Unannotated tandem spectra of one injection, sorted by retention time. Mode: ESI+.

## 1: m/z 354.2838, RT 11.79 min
{"x": [337.3392, 335.3772, 322.2960, 175.0974, 163.1763, 119.1068, 103.0919],
 "int": [18, 1, 2, 80, 1, 1, 100]}

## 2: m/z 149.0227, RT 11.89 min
{"x": [144.9000, 134.9963, 133.1138, 131.0804, 129.0265, 122.1363, 121.0473, 120.1241, 119.0022, 117.0171, 107.0481, 91.0847, 85.0962],
 "int": [2, 3, 3, 9, 2, 6, 100, 2, 18, 87, 16, 1, 2]}

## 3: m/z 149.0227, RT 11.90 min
{"x": [144.9052, 131.1596, 130.1157, 121.9385, 121.0551, 118.9960, 116.9819, 107.1208, 106.1398, 105.0697, 97.0831, 93.1318, 91.0237, 85.0665, 81.0844],
 "int": [6, 14, 1, 5, 97, 22, 100, 16, 2, 8, 1, 19, 1, 3, 5]}

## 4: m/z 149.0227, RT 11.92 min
{"x": [144.9421, 133.0840, 132.0819, 131.1069, 130.1004, 129.0363, 121.9310, 121.0069, 120.0368, 119.0232, 116.9885, 115.1115, 110.0381, 107.0951, 105.0755, 85.0624],
 "int": [3, 2, 2, 11, 2, 2, 7, 97, 4, 40, 100, 2, 1, 22, 9, 2]}

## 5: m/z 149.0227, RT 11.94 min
{"x": [144.9977, 142.1333, 133.1225, 132.1775, 131.1046, 129.0360, 122.0995, 121.0807, 119.0934, 117.0003, 106.1402, 105.1179, 103.0986, 91.0884, 85.0631],
 "int": [5, 1, 4, 3, 10, 2, 6, 100, 28, 98, 4, 8, 3, 3, 6]}

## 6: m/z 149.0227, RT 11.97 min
{"x": [145.0120, 141.1353, 135.0716, 133.0786, 128.9223, 127.0746, 122.1276, 121.0473, 118.9211, 117.0256, 116.1312, 107.1002, 105.0798, 85.0621, 57.0659],
 "int": [3, 2, 6, 1, 1, 2, 2, 81, 30, 100, 1, 15, 10, 6, 1]}

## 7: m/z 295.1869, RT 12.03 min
{"x": [280.1921, 279.1688, 278.2299, 277.2298, 276.3366, 267.0467, 265.0657, 264.0868, 263.2380, 262.2843, 259.2388, 252.1982, 251.0634, 250.2633, 249.1747, 245.2561, 238.2946, 237.2411, 235.0769, 233.7564, 232.8600, 225.2379, 222.9993, 221.0974, 211.1777, 183.0172, 171.0312, 135.1283],
 "int": [3, 3, 4, 72, 7, 12, 14, 4, 23, 5, 3, 3, 10, 4, 6, 5, 6, 5, 3, 7, 100, 3, 7, 3, 3, 48, 3, 3]}

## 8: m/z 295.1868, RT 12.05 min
{"x": [280.2716, 279.2858, 277.2255, 267.2277, 265.1428, 263.2542, 259.1314, 253.1585, 252.2206, 250.9867, 250.2646, 249.2840, 239.1894, 238.2009, 237.1114, 232.8850, 225.2484, 223.1209, 221.0228, 218.9940, 211.1167, 197.0478, 193.2294, 189.1272, 183.0482, 171.1449, 165.1678, 141.1069],
 "int": [4, 3, 91, 14, 12, 26, 6, 5, 4, 7, 6, 6, 4, 4, 3, 93, 2, 5, 2, 6, 3, 3, 3, 2, 100, 5, 3, 2]}

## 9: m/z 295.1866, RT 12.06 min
{"x": [280.2737, 277.2754, 268.2545, 267.2013, 266.2982, 265.1666, 263.2445, 261.9945, 253.0656, 252.1859, 251.1263, 250.2818, 241.2856, 238.3007, 237.2322, 233.8900, 232.9043, 223.1283, 221.0030, 219.0751, 205.2497, 183.1128, 181.1910, 180.1033, 179.1732, 177.1136, 165.2136, 153.1655],
 "int": [5, 51, 2, 2, 3, 8, 17, 5, 2, 3, 3, 2, 5, 5, 2, 3, 55, 2, 2, 7, 2, 100, 2, 2, 3, 1, 2, 2]}

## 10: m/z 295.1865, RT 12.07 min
{"x": [289.0907, 280.9062, 280.2584, 279.2511, 278.0603, 277.2524, 267.2127, 266.0469, 265.1813, 262.2967, 259.2780, 252.2222, 251.1837, 250.1769, 249.1931, 245.2946, 238.2022, 233.8513, 232.8695, 231.2798, 223.0570, 221.0298, 218.9668, 209.1617, 202.8468, 183.0609, 166.1386, 165.1571],
 "int": [2, 2, 2, 3, 4, 37, 5, 1, 7, 2, 5, 3, 8, 2, 1, 2, 3, 2, 52, 1, 2, 3, 2, 2, 1, 100, 2, 3]}

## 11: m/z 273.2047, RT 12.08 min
{"x": [245.0698, 243.1232, 242.1343, 241.1237, 231.2856, 230.2162, 229.1451, 228.1133, 227.2076, 215.2077, 213.1852, 161.0608, 143.0661, 129.1039, 115.0665, 111.0723],
 "int": [2, 1, 1, 19, 1, 2, 1, 2, 1, 2, 1, 100, 79, 6, 1, 5]}

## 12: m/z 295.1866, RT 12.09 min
{"x": [286.7475, 281.3230, 280.2314, 279.3420, 277.2996, 267.2249, 266.2431, 265.2538, 264.3289, 262.7117, 254.3171, 250.8550, 249.1731, 240.0659, 239.1094, 237.2066, 235.1920, 233.8263, 232.8893, 225.2182, 221.1764, 219.0685, 199.1254, 185.1190, 183.0405, 171.2160, 151.1022, 135.1383],
 "int": [2, 2, 3, 4, 40, 3, 2, 7, 5, 3, 4, 5, 3, 2, 3, 3, 2, 2, 65, 2, 2, 3, 3, 2, 100, 1, 2, 2]}

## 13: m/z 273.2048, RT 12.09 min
{"x": [255.2553, 243.1688, 241.1882, 230.1703, 228.1548, 227.1573, 215.2383, 161.0808, 143.0736, 129.0731, 111.0949],
 "int": [2, 2, 16, 2, 1, 2, 1, 100, 76, 6, 3]}

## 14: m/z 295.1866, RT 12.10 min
{"x": [286.8297, 281.0779, 280.2412, 279.2083, 278.0217, 277.2529, 266.2638, 262.2940, 253.3015, 252.1729, 251.1777, 239.0957, 238.2149, 237.1979, 234.0629, 232.8822, 225.1013, 223.1257, 219.0432, 195.1286, 187.1653, 185.1855, 183.0968, 179.1470, 163.2125, 161.1499, 151.0339, 135.1145],
 "int": [1, 1, 3, 2, 1, 50, 1, 2, 2, 2, 6, 1, 2, 3, 2, 65, 1, 4, 2, 2, 1, 6, 100, 2, 4, 4, 2, 1]}

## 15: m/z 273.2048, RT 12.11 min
{"x": [255.1967, 245.2027, 242.1707, 241.1550, 230.2161, 229.1357, 228.2534, 227.1659, 215.1630, 161.0677, 143.0450, 129.1002, 111.0471],
 "int": [2, 2, 1, 19, 1, 2, 2, 2, 2, 100, 73, 7, 4]}

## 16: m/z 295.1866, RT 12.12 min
{"x": [280.2483, 279.1672, 278.1604, 277.2377, 267.1858, 265.0569, 264.2065, 263.2614, 258.9130, 254.2323, 252.1897, 251.0259, 237.2011, 233.9281, 232.8772, 231.2946, 225.2200, 223.0225, 221.2346, 209.1121, 193.1986, 183.0049, 179.1895, 171.0750, 163.1591, 161.1291, 129.0262, 124.9160],
 "int": [1, 5, 6, 45, 5, 7, 3, 16, 7, 2, 4, 5, 2, 3, 75, 6, 3, 3, 2, 1, 2, 100, 1, 2, 3, 3, 2, 2]}

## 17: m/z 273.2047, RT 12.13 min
{"x": [255.2981, 245.1564, 244.1844, 243.0405, 241.1283, 231.1511, 230.1966, 229.2762, 228.1684, 215.1725, 161.0695, 143.0616, 129.0997, 111.0450],
 "int": [2, 3, 2, 1, 16, 1, 3, 2, 2, 2, 100, 71, 6, 4]}

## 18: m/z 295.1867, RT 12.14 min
{"x": [286.7681, 280.3347, 278.3493, 277.2805, 267.1472, 265.1127, 263.3157, 258.7306, 257.0700, 254.1516, 253.1708, 251.0257, 249.2779, 237.1819, 235.0497, 233.9401, 232.8980, 225.2754, 223.1499, 219.1086, 213.1028, 201.2270, 185.1892, 183.0277, 169.2143, 163.1167, 151.1263, 139.1548],
 "int": [2, 2, 2, 37, 4, 6, 22, 4, 1, 2, 3, 9, 5, 5, 2, 3, 80, 1, 4, 2, 2, 2, 2, 100, 2, 2, 2, 1]}

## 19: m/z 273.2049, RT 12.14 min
{"x": [259.0195, 255.2324, 245.2280, 243.1266, 242.2046, 241.2097, 240.1877, 230.1427, 229.2151, 228.2274, 227.2756, 162.1525, 161.0911, 143.0865, 129.1557, 111.0834],
 "int": [1, 3, 1, 2, 1, 15, 1, 2, 3, 2, 1, 2, 100, 71, 8, 4]}

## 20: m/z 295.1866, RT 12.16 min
{"x": [286.7075, 281.0652, 280.3143, 278.3345, 277.2368, 265.1754, 263.3315, 254.2732, 253.1797, 252.1899, 251.0429, 250.1718, 239.2795, 238.2392, 236.0201, 234.9613, 234.0042, 232.8999, 223.0813, 219.0154, 217.1866, 213.1318, 211.1959, 199.1205, 185.1097, 183.0587, 169.2083, 157.1480],
 "int": [2, 1, 8, 6, 26, 10, 21, 3, 2, 2, 9, 5, 5, 3, 2, 2, 3, 89, 2, 2, 3, 2, 4, 1, 2, 100, 2, 3]}

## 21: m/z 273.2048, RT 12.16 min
{"x": [264.0675, 259.1111, 255.2028, 245.0905, 243.0840, 241.1624, 240.0123, 230.2185, 229.1368, 228.1649, 227.1179, 215.1871, 161.0591, 143.0627, 129.0328, 111.1294],
 "int": [1, 1, 3, 3, 2, 17, 2, 2, 2, 2, 2, 2, 100, 81, 6, 4]}

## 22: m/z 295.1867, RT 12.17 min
{"x": [287.0120, 279.3202, 277.2705, 267.2560, 266.0471, 265.1668, 264.2375, 263.3113, 252.2591, 251.0976, 250.2749, 249.2112, 245.2879, 238.2480, 237.2999, 235.2312, 233.8759, 232.8888, 223.0227, 219.1230, 211.1779, 207.2122, 185.0979, 183.8805, 183.0563, 177.1859, 169.1168, 135.1602],
 "int": [2, 3, 40, 3, 2, 12, 3, 30, 3, 9, 4, 2, 3, 8, 3, 3, 2, 95, 5, 3, 3, 3, 2, 2, 100, 2, 5, 3]}

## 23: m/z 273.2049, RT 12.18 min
{"x": [263.7683, 255.3169, 245.0684, 244.1905, 243.0914, 241.1729, 240.1210, 235.8027, 231.0777, 230.1533, 229.1026, 228.1712, 217.1727, 215.2272, 213.1489, 161.0724, 143.0767, 129.0637, 111.1460],
 "int": [1, 4, 2, 1, 2, 14, 1, 2, 1, 3, 3, 2, 1, 2, 1, 100, 72, 5, 4]}

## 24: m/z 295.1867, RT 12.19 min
{"x": [281.1878, 280.1393, 279.2921, 278.2841, 277.2494, 267.2145, 266.2681, 265.0583, 264.2108, 263.2472, 259.2819, 254.3022, 253.2672, 252.1606, 249.2925, 238.2503, 234.9899, 233.9611, 232.9107, 224.0356, 223.1104, 219.9622, 218.9042, 199.2245, 185.1772, 183.0819, 179.1929, 151.1564],
 "int": [2, 2, 3, 3, 28, 6, 2, 11, 3, 20, 5, 3, 5, 2, 2, 6, 4, 6, 100, 1, 4, 2, 3, 2, 2, 71, 3, 2]}

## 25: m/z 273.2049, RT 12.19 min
{"x": [255.2688, 245.1633, 243.1359, 241.2029, 240.2026, 231.2531, 230.2671, 229.1331, 228.1464, 227.1331, 217.1991, 215.2497, 161.0750, 143.0864, 129.0691, 111.0670],
 "int": [3, 2, 1, 13, 2, 1, 2, 3, 2, 2, 1, 2, 100, 72, 8, 4]}

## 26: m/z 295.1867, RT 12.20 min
{"x": [280.3164, 279.2654, 276.3309, 267.2638, 266.1233, 265.1483, 264.2479, 259.2915, 253.2061, 252.2943, 251.0191, 250.1860, 249.3147, 248.2107, 238.2337, 235.2384, 233.9466, 232.9494, 221.2645, 218.9620, 211.1151, 199.1317, 197.1291, 183.0820, 171.0936, 161.0805, 139.0997, 107.1216],
 "int": [5, 4, 2, 8, 3, 17, 7, 2, 4, 4, 11, 3, 2, 2, 8, 2, 7, 100, 2, 2, 3, 4, 2, 96, 2, 2, 1, 1]}

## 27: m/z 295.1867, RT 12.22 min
{"x": [281.2462, 278.2496, 277.3270, 267.2635, 266.1451, 265.1812, 264.3115, 263.1705, 262.2130, 259.1864, 253.0736, 252.2614, 251.1026, 249.2199, 245.1632, 241.2866, 240.0981, 239.1136, 237.2101, 235.1028, 233.8101, 232.8775, 221.2586, 219.0401, 183.0530, 161.1977, 157.0238, 151.1799],
 "int": [3, 2, 33, 5, 3, 14, 9, 20, 4, 5, 3, 4, 8, 8, 4, 3, 2, 2, 4, 2, 5, 100, 5, 7, 88, 2, 2, 2]}

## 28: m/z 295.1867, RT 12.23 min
{"x": [280.2588, 278.2543, 277.2903, 267.2487, 266.0962, 265.0572, 264.2256, 263.3002, 259.0343, 254.3098, 252.2170, 251.1882, 249.2973, 239.3043, 237.2550, 235.1816, 233.9037, 232.9197, 223.0988, 218.8724, 217.2486, 202.9695, 199.1876, 196.9488, 183.0651, 179.1425, 149.1338, 137.0370],
 "int": [4, 4, 34, 7, 3, 10, 8, 21, 2, 2, 5, 6, 2, 4, 5, 5, 6, 100, 4, 5, 2, 3, 2, 2, 96, 2, 2, 4]}

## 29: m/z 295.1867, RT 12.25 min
{"x": [286.3137, 282.9695, 280.3325, 279.2440, 277.2688, 267.3095, 265.1396, 264.1564, 263.2337, 259.3194, 253.2532, 252.1530, 250.9169, 249.2414, 237.2469, 235.1597, 232.8907, 225.1447, 223.0333, 219.0589, 217.0739, 193.0917, 189.0700, 183.0391, 177.1839, 169.2169, 147.0708, 125.1445],
 "int": [2, 2, 8, 1, 31, 5, 11, 4, 20, 3, 3, 2, 11, 2, 4, 2, 100, 1, 4, 4, 2, 1, 1, 88, 1, 1, 1, 1]}

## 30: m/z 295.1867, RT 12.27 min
{"x": [283.1408, 280.3107, 279.2466, 277.3245, 272.8135, 267.3128, 266.2482, 265.1070, 263.2780, 262.3151, 254.2639, 252.1868, 249.0934, 245.1449, 237.1840, 235.1584, 233.9838, 232.8813, 231.2385, 223.0252, 219.1431, 183.0244, 171.1183, 165.1701, 161.1209, 151.1931],
 "int": [2, 3, 3, 25, 1, 3, 3, 8, 12, 4, 2, 4, 4, 2, 3, 2, 5, 100, 1, 2, 3, 66, 2, 1, 1, 1]}

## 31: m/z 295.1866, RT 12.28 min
{"x": [283.0769, 280.3425, 279.3007, 277.2660, 268.2354, 267.2369, 265.1608, 264.1810, 263.2260, 262.2983, 253.1144, 252.1731, 250.9811, 249.7333, 245.3058, 235.0855, 233.8893, 232.9290, 231.9934, 225.2357, 223.0445, 221.1281, 218.9141, 215.1906, 213.2368, 195.0700, 183.0258, 169.0033],
 "int": [1, 1, 2, 22, 2, 4, 9, 5, 22, 2, 1, 3, 9, 4, 3, 2, 6, 100, 1, 2, 1, 2, 4, 1, 1, 1, 51, 1]}

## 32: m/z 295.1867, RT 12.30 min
{"x": [279.2539, 278.2983, 277.2521, 267.2198, 266.1541, 265.1009, 263.1980, 252.2430, 251.0640, 250.1595, 249.2125, 245.2672, 239.1278, 238.2307, 237.2883, 234.9428, 233.8996, 232.8940, 225.1423, 223.1038, 218.9180, 202.9692, 199.1315, 197.1410, 183.0883, 169.1453, 165.0959, 163.2050],
 "int": [3, 3, 28, 2, 2, 13, 15, 3, 7, 5, 2, 2, 3, 4, 2, 3, 7, 100, 3, 2, 2, 2, 2, 2, 37, 2, 2, 1]}

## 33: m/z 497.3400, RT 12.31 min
{"x": [480.3488, 479.5289, 478.6678, 258.2808, 185.1844],
 "int": [2, 58, 100, 1, 4]}

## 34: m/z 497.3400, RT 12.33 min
{"x": [479.4046, 478.6510, 185.0718],
 "int": [23, 100, 3]}

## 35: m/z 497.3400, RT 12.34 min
{"x": [479.9879, 479.3825, 478.6556, 185.1219],
 "int": [1, 24, 100, 3]}

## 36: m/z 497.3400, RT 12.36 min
{"x": [480.2212, 479.5498, 478.6782, 185.1272],
 "int": [1, 56, 100, 4]}

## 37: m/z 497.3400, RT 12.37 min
{"x": [480.0442, 479.3246, 419.3641, 313.3636, 258.2740, 185.0715],
 "int": [5, 100, 1, 1, 2, 12]}

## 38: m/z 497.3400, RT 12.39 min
{"x": [479.9720, 479.3465, 478.5849, 185.0502, 184.0924],
 "int": [1, 26, 100, 3, 30]}

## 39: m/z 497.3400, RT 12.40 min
{"x": [479.4266, 478.6681, 185.1077],
 "int": [28, 100, 3]}

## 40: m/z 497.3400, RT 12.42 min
{"x": [480.2614, 479.5421, 478.6773, 185.1104],
 "int": [1, 56, 100, 4]}

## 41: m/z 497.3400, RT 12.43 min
{"x": [479.4180, 419.3744, 258.2451, 185.1048],
 "int": [100, 1, 2, 11]}

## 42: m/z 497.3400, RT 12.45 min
{"x": [479.5854, 478.6771, 185.1519],
 "int": [64, 100, 4]}

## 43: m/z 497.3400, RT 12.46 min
{"x": [479.4238, 478.6622, 185.0746],
 "int": [28, 100, 3]}

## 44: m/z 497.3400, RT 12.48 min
{"x": [479.9398, 479.3261, 419.3255, 313.3679, 258.1969, 185.1117],
 "int": [5, 100, 2, 1, 3, 8]}

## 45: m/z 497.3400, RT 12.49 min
{"x": [480.0825, 479.4355, 478.6704, 258.2628, 185.1071],
 "int": [2, 41, 100, 1, 3]}

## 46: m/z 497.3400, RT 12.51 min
{"x": [480.2325, 479.3686, 419.3786, 258.2037, 185.0957],
 "int": [2, 100, 2, 2, 8]}

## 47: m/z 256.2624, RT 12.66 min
{"x": [239.2409, 238.2960, 237.2907, 226.2003, 225.1875, 214.2228, 213.1320, 200.1662, 186.1735, 163.1191, 158.1656, 149.1237, 144.1041, 139.1527, 135.1447, 130.1044, 123.1387, 121.1239, 116.1044, 114.1318, 107.1401, 102.1285, 97.0841, 93.0909, 88.0911, 85.1098, 83.0873, 74.1009],
 "int": [2, 3, 1, 4, 1, 7, 2, 11, 16, 2, 15, 3, 15, 2, 4, 18, 2, 4, 39, 2, 4, 89, 8, 5, 100, 7, 9, 5]}

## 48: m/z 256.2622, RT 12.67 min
{"x": [241.1208, 239.2684, 227.1572, 226.2832, 219.2768, 213.1105, 199.1595, 198.1864, 186.1986, 172.2193, 158.2074, 149.1099, 144.1862, 142.1616, 137.1350, 135.1580, 130.1727, 125.1021, 102.9943, 99.1337, 93.1197],
 "int": [11, 8, 8, 9, 13, 4, 3, 3, 95, 88, 77, 20, 90, 6, 5, 23, 100, 13, 3, 5, 27]}

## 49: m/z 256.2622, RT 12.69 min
{"x": [241.2668, 237.2511, 228.2527, 226.2787, 219.2667, 214.2140, 200.1804, 186.1556, 172.1792, 167.2132, 158.2022, 149.1820, 144.1465, 139.1542, 130.1210, 116.1365, 102.1193, 100.1317, 88.9899, 88.1147, 86.1159],
 "int": [2, 2, 3, 2, 3, 8, 10, 16, 15, 2, 14, 3, 14, 2, 20, 41, 94, 7, 1, 100, 3]}

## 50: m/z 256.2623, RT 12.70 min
{"x": [238.2807, 228.2902, 226.2467, 214.2430, 200.2212, 186.1719, 172.1761, 163.1616, 158.1677, 153.1656, 149.1422, 144.1577, 139.1619, 130.1174, 125.1173, 121.1088, 116.1583, 114.1243, 111.1006, 109.1369, 107.0876, 102.1000, 97.1093, 93.1285, 88.0809, 86.1231, 81.0985, 79.0807],
 "int": [2, 2, 2, 9, 12, 16, 13, 3, 17, 1, 3, 16, 3, 19, 3, 5, 47, 3, 5, 5, 3, 97, 11, 4, 100, 3, 5, 2]}

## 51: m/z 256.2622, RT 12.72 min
{"x": [238.2737, 237.2144, 226.1975, 225.2344, 214.2412, 200.1854, 186.2154, 163.1428, 158.1466, 149.1536, 139.1761, 135.1710, 130.1527, 125.1314, 121.1339, 116.1105, 114.1328, 111.1269, 102.1129, 100.0919, 93.1059, 88.1017, 86.1074, 85.1201, 83.1152, 81.1161, 79.1103, 74.0967],
 "int": [3, 1, 2, 1, 7, 13, 15, 2, 13, 3, 1, 4, 20, 3, 4, 43, 4, 6, 96, 8, 4, 100, 4, 8, 9, 4, 2, 4]}

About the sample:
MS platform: LTQ Orbitrap Velos (Thermo Scientific)
Run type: pooled QC
Study: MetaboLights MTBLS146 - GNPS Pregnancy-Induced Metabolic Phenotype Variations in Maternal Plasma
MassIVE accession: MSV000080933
